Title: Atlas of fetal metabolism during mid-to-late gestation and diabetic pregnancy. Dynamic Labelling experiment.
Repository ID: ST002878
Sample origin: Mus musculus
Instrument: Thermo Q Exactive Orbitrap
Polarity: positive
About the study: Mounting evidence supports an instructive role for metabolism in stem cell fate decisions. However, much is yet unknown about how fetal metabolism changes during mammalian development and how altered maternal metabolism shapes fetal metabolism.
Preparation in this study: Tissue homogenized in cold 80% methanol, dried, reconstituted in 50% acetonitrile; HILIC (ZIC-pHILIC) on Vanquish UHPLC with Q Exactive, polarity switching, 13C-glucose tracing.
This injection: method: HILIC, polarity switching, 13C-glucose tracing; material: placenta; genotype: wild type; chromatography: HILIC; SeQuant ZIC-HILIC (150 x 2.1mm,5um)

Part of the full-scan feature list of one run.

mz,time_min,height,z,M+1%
402.8811,0.12,2.1e4,-,-
508.8454,0.12,1.7e4,-,-
570.8454,0.12,1.1e4,-,-
288.1433,0.29,3.2e3,-,-
187.0961,0.29,2.4e3,-,-
212.1045,0.41,1.0e4,-,-
672.7667,0.41,3.9e3,-,-
778.7300,0.41,2.9e3,-,-
294.8724,0.46,1.8e4,-,-
506.8002,0.46,5.0e3,-,-
601.7975,0.46,4.0e3,-,-
544.8194,0.46,3.2e3,-,-
206.0245,0.46,2.8e3,-,-
398.8394,0.51,3.2e4,-,-
650.7585,0.51,5.2e3,-,-
612.7638,0.51,4.0e3,-,-
588.7849,0.51,4.0e3,-,-
370.1846,0.51,3.4e3,-,-
188.9088,0.51,3.1e3,-,-
460.8393,0.51,2.9e3,-,-
232.0399,0.51,2.5e3,-,-
610.7672,0.57,9.8e3,-,-
482.8212,0.57,6.3e3,-,-
566.8031,0.57,3.6e3,-,-
156.0765,0.57,3.3e3,-,-
270.8937,0.57,2.5e3,-,-
172.1692,0.57,2.5e3,-,-
252.9964,0.57,2.3e3,-,-
112.1295,0.62,3.2e3,-,-
294.0316,0.62,3.0e3,-,-
840.7315,0.62,2.5e3,-,-
375.9544,0.62,2.5e3,-,-
546.4864,0.62,2.4e3,-,-
169.0886,0.62,2.3e3,-,-
448.7847,0.62,2.3e3,-,-
332.8677,0.68,3.6e4,-,-
112.1088,0.68,3.2e4,-,-
438.8317,0.68,1.7e4,-,-
504.8034,0.68,1.4e4,-,-
284.8623,0.68,9.9e3,-,-
400.8362,0.68,9.6e3,-,-
186.9117,0.68,9.0e3,-,-
228.9009,0.68,8.3e3,-,-
716.7297,0.68,4.8e3,-,-
496.7898,0.68,4.7e3,-,-
285.1798,0.68,2.5e3,-,-
292.8753,0.74,5.2e4,-,-
226.9039,0.74,2.5e4,-,-
928.6598,0.74,7.2e3,-,-
392.8229,0.74,6.5e3,-,-
546.7928,0.74,4.2e3,-,-
668.7252,0.74,3.5e3,-,-
602.7532,0.74,3.1e3,-,-
133.0858,0.74,2.8e3,-,-
249.1843,0.74,2.7e3,-,-
212.1048,0.79,1.1e4,-,-
352.8307,0.79,8.4e3,-,-
440.8283,0.79,6.4e3,-,-
604.7514,0.79,3.2e3,-,-
244.8699,0.79,3.0e3,-,-
103.9558,0.79,2.7e3,-,-
251.1998,0.79,2.0e3,-,-
241.2156,0.79,1.9e3,-,-
104.0708,0.85,7.1e4,-,-
80.9483,0.85,2.6e4,-,-
350.8337,0.85,1.3e4,-,-
334.8646,0.85,1.2e4,-,-
82.9453,0.85,1.2e4,-,-
390.8263,0.85,1.0e4,-,-
456.7975,0.85,9.6e3,-,-
286.8592,0.85,7.4e3,-,-
376.8574,0.85,6.3e3,-,-
562.7614,0.85,5.4e3,-,-
314.0164,0.85,5.2e3,-,-
498.7865,0.85,4.0e3,-,-
650.7853,0.85,3.5e3,-,-
564.7583,0.85,3.5e3,-,-
120.9403,0.85,3.1e3,-,-
438.3770,0.85,3.1e3,-,-
178.8986,0.85,2.9e3,-,-
199.0959,0.85,2.6e3,-,-
628.8036,0.85,2.6e3,-,-
166.1070,0.85,2.6e3,-,-
269.9906,0.85,2.5e3,-,-
96.0639,0.85,2.4e3,-,-
236.0804,0.85,2.4e3,-,-
197.1168,0.85,2.2e3,-,-
95.0858,0.90,8.3e4,-,-
112.1080,0.90,3.7e4,-,-
292.0345,0.90,7.0e3,-,-
458.7945,0.90,5.2e3,-,-
163.0386,0.90,2.7e3,-,-
180.8956,0.90,2.3e3,-,-
181.1582,0.90,1.8e3,-,-
112.1253,0.96,5.0e3,-,-
930.6553,0.96,3.0e3,-,-
432.2788,0.96,2.6e3,-,-
138.0910,0.96,2.2e3,-,-
149.1323,0.96,2.2e3,-,-
214.9835,0.96,2.2e3,-,-
